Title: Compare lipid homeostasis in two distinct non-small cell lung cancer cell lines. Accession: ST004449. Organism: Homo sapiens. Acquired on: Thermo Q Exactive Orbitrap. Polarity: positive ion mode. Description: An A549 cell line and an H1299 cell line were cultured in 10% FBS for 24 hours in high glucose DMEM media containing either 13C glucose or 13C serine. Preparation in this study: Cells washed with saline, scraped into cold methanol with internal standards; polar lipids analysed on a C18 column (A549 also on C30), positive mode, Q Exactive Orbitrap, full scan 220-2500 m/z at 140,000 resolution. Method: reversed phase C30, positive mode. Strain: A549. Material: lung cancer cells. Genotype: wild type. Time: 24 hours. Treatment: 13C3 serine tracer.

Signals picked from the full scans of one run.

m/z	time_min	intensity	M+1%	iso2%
802.703	30.61	2.4e5	-	-
922.703	30.62	2.7e5	-	-
734.696	30.62	1.5e5	-	-
479.392	30.64	1.9e5	-	-
938.698	30.65	2.5e5	-	-
554.348	30.65	2.3e5	-	-
312.253	30.65	2.1e5	-	-
497.438	30.65	1.9e5	-	-
831.774	30.65	1.7e5	-	-
999.925	30.65	1.6e5	-	-
251.062	30.65	1.6e5	-	-
690.640	30.67	1.9e5	-	-
452.243	30.67	1.8e5	-	-
556.406	30.67	1.5e5	-	-
461.193	30.68	2.3e5	-	-
409.198	30.68	1.5e5	-	-
239.088	30.68	1.5e5	-	-
720.624	30.68	1.4e5	-	-
388.219	30.69	2.2e5	-	-
481.472	30.69	1.4e5	-	-
1041.927	30.71	2.6e5	-	-
408.286	30.71	2.3e5	-	-
393.267	30.71	2.0e5	-	-
415.332	30.71	2.0e5	-	-
851.622	30.71	1.9e5	-	-
606.970	30.71	1.8e5	-	-
799.739	30.71	1.7e5	-	-
384.207	30.71	1.6e5	-	-
330.163	30.72	2.0e5	-	-
621.603	30.72	1.7e5	-	-
223.063	30.72	1.6e5	-	-
688.604	30.72	1.6e5	-	-
368.389	30.74	3.3e5	-	-
551.241	30.74	2.5e5	-	-
467.262	30.74	2.2e5	-	-
365.302	30.74	1.6e5	-	-
653.621	30.74	1.6e5	-	-
300.232	30.74	1.4e5	-	-
418.331	30.75	4.4e5	-	-
539.312	30.75	2.2e5	-	-
725.732	30.75	1.9e5	-	-
610.596	30.75	1.7e5	-	-
355.299	30.75	1.6e5	-	-
422.205	30.75	1.4e5	-	-
577.950	30.77	2.5e5	-	-
846.651	30.78	4.3e5	-	-
757.698	30.78	3.9e5	-	-
937.695	30.78	3.6e5	-	-
1056.965	30.78	3.5e5	-	-
795.708	30.78	3.5e5	-	-
962.736	30.78	3.4e5	-	-
750.689	30.78	3.2e5	-	-
239.149	30.78	3.2e5	-	-
327.078	30.78	3.1e5	-	-
679.670	30.78	3.0e5	-	-
548.929	30.78	2.8e5	-	-
367.269	30.78	2.6e5	-	-
498.364	30.78	2.6e5	-	-
424.211	30.78	2.3e5	-	-
433.343	30.78	2.2e5	-	-
465.405	30.78	2.1e5	-	-
673.529	30.78	2.0e5	-	-
414.270	30.78	1.9e5	-	-
787.711	30.78	1.9e5	-	-
326.262	30.78	1.9e5	-	-
814.723	30.78	1.8e5	-	-
787.747	30.78	1.8e5	-	-
259.190	30.78	1.7e5	-	-
399.347	30.78	1.7e5	-	-
677.692	30.78	1.6e5	-	-
815.735	30.78	1.6e5	-	-
1027.961	30.78	1.6e5	-	-
408.311	30.78	1.6e5	-	-
325.319	30.78	1.5e5	-	-
421.201	30.79	4.6e5	-	-
483.272	30.79	2.4e5	-	-
736.541	30.79	1.7e5	-	-
613.567	30.79	1.5e5	-	-
730.571	30.81	3.9e5	-	-
519.405	30.81	3.1e5	-	-
693.625	30.81	1.7e5	-	-
269.138	30.81	1.7e5	-	-
553.501	30.81	1.6e5	-	-
514.307	30.81	1.4e5	-	-
1026.954	30.82	2.3e5	-	-
720.610	30.82	2.3e5	-	-
715.633	30.84	2.2e5	-	-
798.728	30.84	2.1e5	-	-
490.385	30.84	2.0e5	-	-
286.216	30.84	1.5e5	-	-
500.379	30.87	3.3e5	-	-
786.744	30.87	3.1e5	-	-
1246.161	30.87	2.4e5	-	-
726.611	30.87	1.7e5	-	-
817.721	30.87	1.5e5	-	-
286.231	30.87	1.4e5	-	-
372.319	30.88	3.2e5	-	-
1312.191	30.88	2.3e5	-	-
241.227	30.88	2.3e5	-	-
802.737	30.88	1.9e5	-	-
283.175	30.88	1.5e5	-	-
440.357	30.88	1.5e5	-	-
777.720	30.89	3.8e5	-	-
442.301	30.89	2.2e5	-	-
718.646	30.89	2.1e5	-	-
739.747	30.89	2.0e5	-	-
688.604	30.89	1.6e5	-	-
344.228	30.89	1.5e5	-	-
481.443	30.92	2.6e5	-	-
710.517	30.92	2.1e5	-	-
674.506	30.94	2.5e5	-	-
789.728	30.94	1.6e5	-	-
418.258	30.94	1.5e5	-	-
764.677	30.95	2.6e5	-	-
998.923	30.95	2.3e5	-	-
452.243	30.95	1.7e5	-	-
284.266	30.95	1.6e5	-	-
281.247	30.95	1.5e5	-	-
1026.955	30.97	2.3e5	-	-
497.439	30.97	1.8e5	-	-
490.385	30.98	1.4e5	-	-
651.640	30.99	2.8e5	-	-
786.709	30.99	2.4e5	-	-
492.332	30.99	2.4e5	-	-
720.608	30.99	2.2e5	-	-
389.382	30.99	1.7e5	-	-
382.280	30.99	1.6e5	-	-
938.697	30.99	1.5e5	-	-
365.303	31.01	2.2e5	-	-
815.779	31.01	1.6e5	-	-
223.064	31.01	1.4e5	-	-
481.473	31.02	1.8e5	-	-
709.613	31.04	2.8e5	-	-
548.928	31.04	2.5e5	-	-
732.546	31.04	2.3e5	-	-
370.351	31.04	2.0e5	-	-
614.447	31.04	1.9e5	-	-
384.274	31.04	1.9e5	-	-
655.578	31.04	1.7e5	-	-
297.082	31.04	1.4e5	-	-
720.512	31.05	2.0e5	-	-
251.185	31.05	1.8e5	-	-
533.230	31.05	1.8e5	-	-
799.738	31.06	1.6e5	-	-
404.245	31.08	1.8e5	-	-
275.164	31.09	2.8e5	-	-
1311.188	31.09	2.2e5	-	-
414.269	31.09	1.6e5	-	-
776.684	31.11	2.2e5	-	-
773.731	31.11	2.1e5	-	-
815.734	31.11	1.9e5	-	-
734.696	31.11	1.7e5	-	-
315.252	31.11	1.6e5	-	-
750.689	31.12	2.7e5	-	-
643.604	31.12	2.3e5	-	-
755.568	31.12	1.8e5	-	-
434.311	31.12	1.7e5	-	-
424.211	31.12	1.7e5	-	-
387.345	31.12	1.6e5	-	-
556.406	31.12	1.5e5	-	-
444.316	31.12	1.5e5	-	-
283.282	31.14	2.0e5	-	-
743.721	31.14	1.8e5	-	-
461.289	31.15	4.8e5	-	-
272.223	31.15	3.2e5	-	-
697.588	31.15	2.1e5	-	-
736.542	31.15	2.1e5	-	-
498.364	31.15	1.7e5	-	-
695.694	31.15	1.7e5	-	-
555.251	31.15	1.6e5	-	-
688.605	31.15	1.4e5	-	-
791.735	31.16	2.1e5	-	-
533.230	31.16	1.8e5	-	-
384.207	31.16	1.4e5	-	-
815.779	31.18	1.9e5	-	-
690.642	31.19	1.8e5	-	-
665.012	31.19	1.5e5	-	-
593.569	31.19	1.4e5	-	-
1251.141	31.21	4.1e5	-	-
421.299	31.21	2.5e5	-	-
498.285	31.21	1.7e5	-	-
399.347	31.21	1.4e5	-	-
1044.956	31.22	2.6e5	-	-
787.710	31.22	2.1e5	-	-
577.448	31.24	4.4e5	-	-
763.704	31.24	2.6e5	-	-
241.227	31.24	2.4e5	-	-
613.567	31.24	1.8e5	-	-
440.357	31.24	1.8e5	-	-
554.348	31.24	1.7e5	-	-
1247.166	31.24	1.7e5	-	-
1027.961	31.24	1.6e5	-	-
998.922	31.25	3.0e5	-	-
646.632	31.25	2.8e5	-	-
847.655	31.25	2.3e5	-	-
427.209	31.25	2.2e5	-	-
727.644	31.25	2.0e5	-	-
615.487	31.25	1.8e5	-	-
433.343	31.25	1.8e5	-	-
719.675	31.25	1.5e5	-	-
